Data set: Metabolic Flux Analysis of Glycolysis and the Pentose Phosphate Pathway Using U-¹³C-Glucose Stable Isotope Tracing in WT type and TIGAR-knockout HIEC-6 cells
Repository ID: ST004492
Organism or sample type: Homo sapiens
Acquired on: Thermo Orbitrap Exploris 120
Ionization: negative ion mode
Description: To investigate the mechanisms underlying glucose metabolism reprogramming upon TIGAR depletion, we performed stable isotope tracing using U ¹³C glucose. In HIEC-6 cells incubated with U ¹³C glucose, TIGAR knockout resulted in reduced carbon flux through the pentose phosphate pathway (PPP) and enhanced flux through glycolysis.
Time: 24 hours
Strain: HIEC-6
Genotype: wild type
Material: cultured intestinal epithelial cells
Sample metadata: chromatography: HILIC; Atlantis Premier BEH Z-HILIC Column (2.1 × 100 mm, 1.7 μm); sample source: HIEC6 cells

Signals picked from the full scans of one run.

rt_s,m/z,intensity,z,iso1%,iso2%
215,156.912,2.2e5,-,-,-
215,784.281,2.1e5,-,-,-
215,182.835,2.0e5,-,-,-
215,998.090,1.9e5,-,-,-
215,323.107,1.1e6,1,16,-
215,132.946,8.7e5,-,-,-
215,114.949,6.3e5,-,-,-
215,159.939,4.2e5,-,-,-
215,221.842,2.6e5,-,-,-
215,114.934,2.1e5,-,-,-
215,116.072,7.4e5,-,-,-
215,102.020,6.5e5,-,-,-
215,141.017,5.1e5,-,-,-
215,379.146,1.8e6,-,-,-
215,74.024,1.8e6,-,-,-
215,373.125,1.1e6,-,-,-
215,123.048,9.9e5,-,-,-
215,179.056,8.8e5,-,-,-
215,167.066,5.2e5,-,-,-
215,85.004,4.9e5,-,-,-
215,378.149,4.7e5,-,-,-
215,158.989,4.5e5,-,-,-
215,149.055,4.1e5,-,-,-
215,282.809,4.1e5,-,-,-
215,187.885,2.9e5,-,-,-
215,210.931,2.4e5,-,-,-
215,356.741,1.9e5,-,-,-
216,85.029,5.5e5,-,-,-
216,280.812,2.6e5,-,-,-
216,380.786,2.5e5,-,-,-
216,91.031,2.3e5,-,-,-
216,114.921,2.2e5,-,-,-
216,130.087,1.1e6,1,10,-
216,71.014,1.1e6,1,3,-
216,113.024,8.4e5,-,-,-
216,304.856,5.5e5,-,-,-
216,211.929,5.4e5,-,-,-
216,76.040,4.2e5,-,-,-
216,306.853,4.0e5,-,-,-
216,378.789,2.2e5,-,-,-
216,213.926,2.0e5,-,-,-
216,110.899,1.3e6,-,-,-
216,112.923,4.7e5,-,-,-
216,404.830,3.7e5,-,-,-
216,600.784,2.4e5,-,-,-
216,502.808,2.1e5,-,-,-
216,576.740,2.0e5,-,-,-
216,134.943,8.5e5,-,-,-
216,426.877,7.3e5,1,8,50
216,402.833,4.0e5,-,-,-
216,230.923,3.7e5,-,-,-
216,524.855,3.5e5,1,14,73
216,698.761,2.5e5,-,-,-
216,116.972,2.5e5,-,-,-
216,500.810,2.2e5,-,-,-
216,598.787,2.1e5,-,-,-
217,254.968,1.3e6,1,8,15
217,450.922,1.2e6,1,12,27
217,328.901,1.1e6,1,6,50
217,548.899,4.6e5,1,13,40
217,622.831,3.6e5,1,14,60
217,333.951,3.5e5,-,-,-
217,431.928,2.9e5,-,-,-
217,529.905,2.1e5,1,25,23
217,646.876,3.6e5,1,17,46
217,336.971,3.2e5,-,-,-
217,720.809,2.7e5,1,15,75
217,238.994,2.5e5,-,-,-
217,818.786,2.2e5,-,-,-
217,102.020,3.5e5,-,-,-
217,234.976,2.0e6,-,-,-
217,141.017,1.6e6,-,-,-
218,201.025,3.0e5,-,-,-
218,101.024,6.0e5,-,-,-
218,148.053,3.6e5,-,-,-
219,167.066,1.1e6,-,-,-
219,113.024,8.9e5,-,-,-
219,85.029,6.7e5,-,-,-
219,146.046,6.3e5,-,-,-
219,123.048,1.8e6,-,-,-
219,75.009,1.4e6,1,5,21
219,179.056,1.0e6,-,-,-
219,91.031,2.2e5,-,-,-
219,149.055,8.4e5,-,-,-
219,154.062,3.3e5,-,-,-
219,118.051,6.7e5,-,-,-
219,112.986,3.6e5,-,-,-
220,455.163,5.2e5,-,-,-
220,311.098,4.4e5,-,-,-
220,333.078,3.9e5,-,-,-
220,313.104,3.5e5,-,-,-
220,371.160,2.2e5,-,-,-
220,378.149,1.6e6,-,-,-
220,389.085,1.4e6,1,5,-
220,317.118,1.1e6,-,-,-
220,372.129,1.1e6,-,-,-
220,132.946,1.0e6,-,-,-
220,220.050,7.7e5,-,-,-
220,101.024,7.6e5,-,-,-
220,90.019,7.5e5,-,-,-
220,378.142,6.6e5,-,-,-
220,269.079,5.7e5,-,-,-
220,367.105,5.2e5,1,10,-
220,413.116,3.8e5,-,-,-
220,116.929,3.8e5,-,-,-
220,449.143,3.1e5,-,-,-
220,286.104,2.9e5,-,-,-
220,163.840,2.7e5,-,-,-
220,407.096,2.6e5,-,-,-
220,82.954,2.6e5,-,-,-
220,136.892,2.6e5,-,-,-
220,261.092,2.4e5,-,-,-
220,222.047,2.3e5,-,-,-
220,275.108,2.1e5,-,-,-
220,179.056,1.4e6,1,8,-
220,119.035,5.8e5,-,-,-
220,154.062,3.8e5,-,-,-
220,316.121,2.7e5,-,-,-
220,184.073,2.6e5,-,-,-
220,160.062,2.2e5,-,-,-
220,394.102,2.0e5,-,-,-
220,211.073,2.0e5,-,-,-
220,87.027,5.1e5,-,-,-
222,141.017,1.5e6,1,6,-
222,333.951,2.9e5,-,-,-
222,130.087,8.8e5,-,-,-
222,254.968,8.6e5,1,10,16
222,431.928,2.5e5,-,-,-
223,352.945,1.5e6,1,10,23
223,85.029,9.2e5,1,9,-
223,76.040,8.1e5,-,-,-
223,158.989,5.9e5,-,-,-
223,784.788,2.8e5,1,18,71
223,450.922,1.0e6,1,12,25
223,548.899,4.1e5,1,15,38
223,646.876,3.7e5,1,27,48
223,744.853,2.4e5,1,21,42
223,882.765,1.9e5,-,-,-
223,149.055,1.1e6,-,-,-
223,90.019,9.6e5,-,-,-
223,77.015,3.8e5,-,-,-
223,131.045,3.6e5,-,-,-
223,102.046,3.3e5,-,-,-
223,117.038,2.7e5,-,-,-
223,242.097,2.0e5,-,-,-
223,167.066,2.0e6,-,-,-
223,71.014,1.8e6,-,-,-
223,179.056,9.7e5,-,-,-
223,76.040,9.3e5,-,-,-
223,101.024,8.7e5,1,10,53
223,100.031,7.5e5,-,-,-
223,183.061,5.5e5,-,-,-
223,686.811,4.3e5,1,18,50
223,158.998,3.3e5,-,-,-
223,91.031,3.1e5,-,-,-
223,143.035,2.7e5,-,-,-
223,131.035,2.4e5,-,-,-
223,134.036,2.2e5,-,-,-
223,73.021,1.9e5,-,-,-
224,113.024,1.7e6,1,7,-
224,85.029,1.1e6,1,7,58
224,136.052,9.7e5,-,-,-
224,173.057,6.8e5,1,6,11
224,588.834,3.3e5,-,-,-
224,87.009,2.8e5,-,-,-
224,75.000,2.3e5,-,-,-
224,187.072,2.1e5,-,-,-
224,161.046,4.4e5,-,-,-
224,455.163,1.9e5,-,-,-
225,389.085,2.5e5,-,-,-
225,195.044,2.0e5,-,-,-
225,379.146,1.6e6,-,-,-
225,118.051,6.8e5,-,-,-
225,317.118,6.8e5,-,-,-
225,378.149,4.4e5,-,-,-
225,313.104,2.1e5,-,-,-
225,311.098,2.0e5,-,-,-
225,373.125,1.0e6,1,7,-
225,98.949,2.7e5,-,-,-
225,372.129,2.3e5,1,13,31
226,141.017,1.7e6,-,-,-
226,191.984,4.6e5,-,-,-
226,201.025,3.8e5,-,-,-
226,134.047,1.9e5,-,-,-
226,86.007,8.1e5,-,-,-
226,334.091,3.7e5,-,-,-
226,83.025,2.2e5,-,-,-
226,70.984,9.0e5,-,-,-
226,74.024,5.0e5,-,-,-
226,85.004,4.0e5,-,-,-
226,98.025,3.3e5,-,-,-
226,108.902,2.2e5,-,-,-
226,194.906,2.7e5,-,-,-
227,158.939,1.3e6,-,-,-
227,86.025,3.9e5,-,-,-
227,74.025,2.0e5,-,-,-
227,114.949,2.0e5,-,-,-
227,86.007,8.4e5,-,-,-
227,130.087,7.3e5,-,-,-
227,334.978,3.1e5,1,9,-
227,160.936,3.0e5,-,-,-
228,134.895,1.3e6,-,-,-
228,319.004,2.9e5,1,9,-
228,230.010,1.9e5,-,-,-
228,98.949,4.1e5,-,-,-
228,163.840,5.3e5,-,-,-
229,135.895,2.6e5,-,-,-
229,136.892,7.2e5,-,-,-
229,116.972,5.4e5,-,-,-
229,211.082,2.0e5,-,-,-
229,190.986,2.1e5,-,-,-
229,117.929,2.8e5,-,-,-
230,165.837,6.2e5,-,-,-
230,167.834,2.2e5,-,-,-
230,116.972,6.1e5,-,-,-
230,118.970,2.2e5,-,-,-
231,136.892,1.1e6,-,-,-
231,217.003,6.0e5,-,-,-
231,156.991,5.4e5,-,-,-
231,98.949,3.8e5,-,-,-
231,191.984,5.2e5,-,-,-
231,116.072,3.5e5,-,-,-
231,94.925,3.4e5,-,-,-
231,116.972,7.0e5,-,-,-
231,92.928,4.3e5,-,-,-
231,187.885,2.5e5,-,-,-
231,195.906,2.3e5,1,15,-
232,136.892,1.9e6,-,-,-
232,194.906,1.6e6,-,-,-
232,158.939,8.4e5,-,-,-
232,165.837,1.3e6,-,-,-
232,162.842,3.2e5,-,-,-
232,164.840,2.7e5,-,-,-
233,295.050,1.8e6,1,8,32
233,167.834,1.3e6,-,-,-
233,311.024,9.3e5,-,-,-
233,170.833,6.5e5,-,-,-
233,168.836,4.5e5,-,-,-
233,313.021,4.1e5,-,-,-
233,172.830,3.6e5,-,-,-
233,338.043,3.3e5,-,-,-
233,322.069,1.0e6,-,-,-
233,173.093,5.1e5,1,7,-
233,246.922,2.6e5,-,-,-
233,210.945,2.3e5,-,-,-
233,240.902,2.0e5,-,-,-
233,167.834,1.7e6,-,-,-
233,144.866,3.6e5,-,-,-
233,595.149,2.6e5,-,-,-
233,190.859,2.5e5,-,-,-
233,146.863,2.5e5,-,-,-
233,364.965,2.4e5,-,-,-
233,452.007,2.1e5,-,-,-
233,499.168,1.2e6,-,-,-
233,82.954,2.5e5,-,-,-
233,479.000,2.2e5,-,-,-
233,392.982,2.0e5,-,-,-
234,335.068,1.2e6,-,-,-
234,92.034,1.1e6,-,-,-
234,773.226,9.5e5,1,45,-
234,773.203,8.3e5,-,-,-
234,789.200,7.8e5,1,33,-
234,130.087,7.0e5,-,-,-
234,85.579,3.6e5,-,-,-
234,102.020,3.6e5,-,-,-
234,1027.298,2.8e5,-,-,-
234,85.468,2.1e5,-,-,-
234,485.203,6.8e5,-,-,-
234,272.054,1.2e6,-,-,-
234,137.892,5.1e5,-,-,-
234,216.854,5.0e5,-,-,-
234,236.844,4.6e5,-,-,-
234,275.064,3.6e5,-,-,-
234,168.989,3.5e5,-,-,-
234,735.272,2.7e5,-,-,-
234,500.172,2.7e5,-,-,-
235,242.043,2.0e6,-,-,-
235,132.030,6.8e5,-,-,-
235,338.020,5.1e5,-,-,-
235,237.338,3.6e5,-,-,-
235,236.876,2.8e5,-,-,-
235,236.846,5.8e5,-,-,-
235,237.325,3.0e5,-,-,-
235,235.979,2.9e5,-,-,-
235,136.007,2.9e5,-,-,-
235,93.973,2.8e5,-,-,-
235,281.098,2.7e5,-,-,-
235,79.957,1.5e6,-,-,-
235,245.053,6.1e5,-,-,-
235,494.193,4.4e5,-,-,-
235,85.004,3.5e5,-,-,-
235,384.971,3.1e5,-,-,-
235,606.814,3.0e5,-,-,-
235,283.264,2.6e5,-,-,-
235,127.051,2.3e5,-,-,-
235,235.076,2.2e5,-,-,-
235,79.956,2.0e6,-,-,-
235,353.032,8.9e5,-,-,-
235,237.340,5.5e5,-,-,-
235,99.926,4.5e5,-,-,-
235,511.219,4.0e5,-,-,-
235,155.046,3.0e5,-,-,-
235,775.225,2.0e5,-,-,-
236,201.071,1.9e6,1,20,18
236,354.030,9.8e5,-,-,-
236,411.156,7.5e5,-,-,-
236,532.108,6.7e5,-,-,-
236,272.982,4.3e5,-,-,-
236,516.146,3.8e5,-,-,-
236,567.087,2.4e5,-,-,-
236,335.022,6.7e5,-,-,-
236,757.252,5.9e5,-,-,-
236,355.028,4.6e5,-,-,-
236,190.986,2.9e5,-,-,-
236,531.110,2.8e5,-,-,-
236,173.057,1.8e6,1,21,-
236,105.019,3.7e5,-,-,-
236,772.204,1.8e6,-,-,-
236,132.900,6.0e5,-,-,-
236,741.194,3.8e5,-,-,-
236,1011.324,3.3e5,-,-,-
236,774.204,2.3e5,-,-,-
236,238.969,2.1e5,-,-,-
236,775.201,2.0e5,-,-,-
237,366.966,1.9e6,-,-,-
237,165.051,1.8e6,-,-,-
237,108.029,1.4e6,-,-,-
237,114.949,4.6e5,-,-,-
237,540.070,3.8e5,-,-,-
237,134.037,3.4e5,-,-,-
237,330.989,3.4e5,-,-,-
237,742.193,3.3e5,-,-,-
237,370.959,3.0e5,-,-,-
237,77.015,2.7e5,-,-,-
237,88.040,2.1e5,-,-,-
237,995.351,1.9e5,-,-,-
237,167.834,1.6e6,-,-,-
237,135.895,1.2e6,-,-,-
237,331.983,1.0e6,-,-,-
237,309.002,6.5e5,-,-,-
237,201.025,5.1e5,-,-,-
237,191.984,6.6e5,-,-,-
237,192.856,2.6e5,-,-,-
237,364.964,2.5e5,-,-,-
237,156.912,1.9e5,-,-,-
238,311.024,4.5e5,-,-,-
238,144.866,4.2e5,-,-,-
238,116.072,3.9e5,-,-,-
238,146.863,3.1e5,-,-,-
238,190.859,2.6e5,-,-,-
238,322.069,1.2e6,1,14,-
238,194.906,9.3e5,-,-,-
238,170.833,7.1e5,-,-,-
238,168.836,4.0e5,-,-,-
238,172.830,3.7e5,-,-,-
238,236.977,3.7e5,1,18,-
238,169.831,2.9e5,-,-,-
238,246.922,2.4e5,-,-,-
238,313.021,2.0e5,-,-,-
238,236.971,1.4e6,1,8,-
238,201.025,5.8e5,-,-,-
238,255.233,5.5e5,-,-,-
238,338.043,2.3e5,-,-,-
238,92.928,2.2e5,-,-,-
238,162.842,2.0e5,-,-,-
238,164.840,2.0e5,-,-,-
238,120.032,1.9e5,-,-,-
238,98.025,1.9e5,-,-,-
238,117.929,7.0e5,-,-,-
238,236.953,2.0e5,-,-,-
239,160.936,1.1e6,-,-,-
239,159.939,4.8e5,-,-,-
239,195.906,4.2e5,-,-,-
239,118.970,3.7e5,-,-,-
239,98.949,3.4e5,-,-,-
239,114.934,3.4e5,-,-,-
239,94.925,2.5e5,-,-,-
239,142.925,2.2e5,-,-,-
239,255.065,4.2e5,-,-,-
239,83.025,2.3e5,-,-,-
239,483.101,1.4e6,-,-,-
239,565.104,1.2e6,-,-,-
239,92.034,8.1e5,-,-,-
239,399.980,1.8e6,-,-,-
239,203.086,1.6e6,-,-,-
239,317.977,1.5e6,-,-,-
239,649.009,1.2e6,-,-,-
239,731.012,1.0e6,-,-,-
239,563.986,9.7e5,-,-,-
239,567.007,9.3e5,-,-,-
239,647.107,7.3e5,-,-,-
239,645.990,7.3e5,-,-,-
239,729.110,6.1e5,-,-,-
239,509.022,4.2e5,-,-,-
239,410.987,4.2e5,-,-,-
239,427.019,3.4e5,-,-,-
240,480.985,1.8e6,-,-,-
240,127.001,1.4e6,-,-,-
240,223.028,8.4e5,-,-,-
240,562.988,7.3e5,-,-,-
